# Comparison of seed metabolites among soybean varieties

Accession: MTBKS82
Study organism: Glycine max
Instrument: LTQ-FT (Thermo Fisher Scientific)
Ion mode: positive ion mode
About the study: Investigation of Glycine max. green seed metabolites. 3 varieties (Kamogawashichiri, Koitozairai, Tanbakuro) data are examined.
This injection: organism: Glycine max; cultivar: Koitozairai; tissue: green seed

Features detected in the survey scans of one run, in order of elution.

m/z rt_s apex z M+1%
235.180 2348 1.8e4 - -
380.032 2351 1.2e4 - -
235.181 2359 1.6e4 - -
555.293 2384 7.0e3 1 40
235.180 2387 1.8e4 - -
573.303 2387 8.3e3 1 31
235.181 2403 1.6e4 - -
235.180 2438 1.8e4 - -
499.327 2445 1.3e4 1 40
534.364 2447 1.9e4 1 16
517.337 2447 1.6e4 1 30
380.032 2452 1.0e4 - -
520.340 2454 3.1e5 1 33
520.322 2454 4.3e4 1 17
1039.672 2454 1.7e4 1 50
1139.653 2454 1.7e4 - -
454.293 2454 1.5e4 1 20
521.354 2454 1.5e4 1 9
260.166 2454 1.4e4 2 38
521.324 2454 9.6e3 1 12
260.170 2454 8.6e3 2 18
520.350 2456 1.5e4 - -
260.167 2458 1.2e4 2 39
260.172 2458 7.4e3 2 19
235.181 2462 1.4e4 1 23
235.180 2482 1.7e4 - -
235.180 2506 1.9e4 - -
380.032 2509 1.1e4 - -
235.181 2511 1.5e4 - -
235.181 2526 1.5e4 1 25
520.340 2531 7.8e4 1 38
520.322 2531 1.2e4 1 25
520.351 2533 8.6e3 - -
235.180 2543 1.9e4 - -
380.032 2543 1.0e4 - -
745.502 2548 1.4e4 - -
235.181 2574 1.6e4 - -
235.180 2582 1.8e4 - -
736.492 2589 3.8e4 1 39
380.032 2594 1.2e4 - -
786.601 2608 7.0e3 - -
674.440 2608 6.9e3 - -
776.539 2610 1.7e4 - -
937.589 2612 1.7e4 - -
613.483 2617 7.2e4 1 41
1118.722 2617 3.5e4 1 64
610.284 2617 7.9e3 - -
378.035 2619 2.0e4 - -
954.616 2619 2.0e4 1 59
235.181 2619 1.3e4 - -
775.536 2621 3.2e4 - -
685.481 2621 9.9e3 1 54
613.458 2621 8.5e3 1 42
711.496 2621 7.2e3 1 40
938.592 2631 9.6e3 - -
1118.691 2631 8.2e3 - -
235.180 2635 1.6e4 1 19
376.038 2638 2.3e4 - -
380.032 2638 1.3e4 - -
378.036 2645 1.4e4 - -
338.342 2652 6.9e3 1 25
235.181 2660 1.3e4 - -
235.180 2693 1.8e4 - -
235.180 2709 1.8e4 1 16
235.181 2731 1.5e4 - -
235.180 2745 1.9e4 - -
380.032 2745 1.1e4 - -
778.538 2750 2.4e4 1 37
235.181 2769 1.5e4 1 15
380.032 2791 1.2e4 - -
712.536 2815 1.4e4 1 32
235.180 2848 1.8e4 1 4
391.284 2866 2.3e4 1 19
1141.660 2886 6.6e3 1 38
740.523 2889 3.0e4 1 43
380.032 2889 1.2e4 - -
235.180 2892 2.1e4 1 14
1139.654 2894 2.4e4 1 63
235.181 2905 1.7e4 - -
235.180 2956 1.5e4 - -
235.180 2975 1.8e4 - -
380.032 2985 9.8e3 - -
235.180 3010 1.8e4 - -
235.180 3043 1.8e4 1 9
380.032 3043 1.0e4 - -
716.523 3068 1.1e4 - -
1132.741 3073 1.2e4 1 77
378.035 3084 1.9e4 - -
794.578 3084 9.1e3 1 56
235.180 3087 1.9e4 1 19
615.499 3111 1.2e4 1 42
235.180 3114 1.7e4 1 15
777.552 3114 7.7e3 - -
235.180 3149 1.9e4 - -
235.180 3163 2.0e4 - -
380.032 3169 1.2e4 - -
873.581 3179 8.2e3 1 26
235.181 3185 1.7e4 - -
871.574 3204 3.2e4 - -
872.578 3215 2.3e4 - -
1124.680 3220 1.8e4 1 36
235.180 3223 2.0e4 - -
1123.677 3236 2.7e4 - -
380.032 3236 1.1e4 - -
235.181 3239 1.7e4 1 4
378.036 3241 1.5e4 - -
282.279 3244 2.7e4 1 15
378.036 3257 1.5e4 - -
235.180 3271 1.8e4 - -
235.180 3279 1.8e4 - -
714.552 3281 1.7e4 1 60
792.563 3290 9.4e3 - -
775.536 3295 7.7e3 1 50
613.483 3301 2.7e4 1 39
235.180 3323 1.9e4 1 16
235.180 3353 1.9e4 1 11
235.180 3373 1.9e4 - -
235.180 3381 1.8e4 1 14
1123.709 3390 9.6e3 - -
235.181 3392 1.7e4 1 14
551.425 3392 6.7e3 - -
714.552 3395 1.5e4 1 53
1132.741 3401 2.1e4 1 86
1139.653 3401 2.1e4 1 65
776.142 3408 2.3e4 - -
969.173 3411 8.4e3 2 182
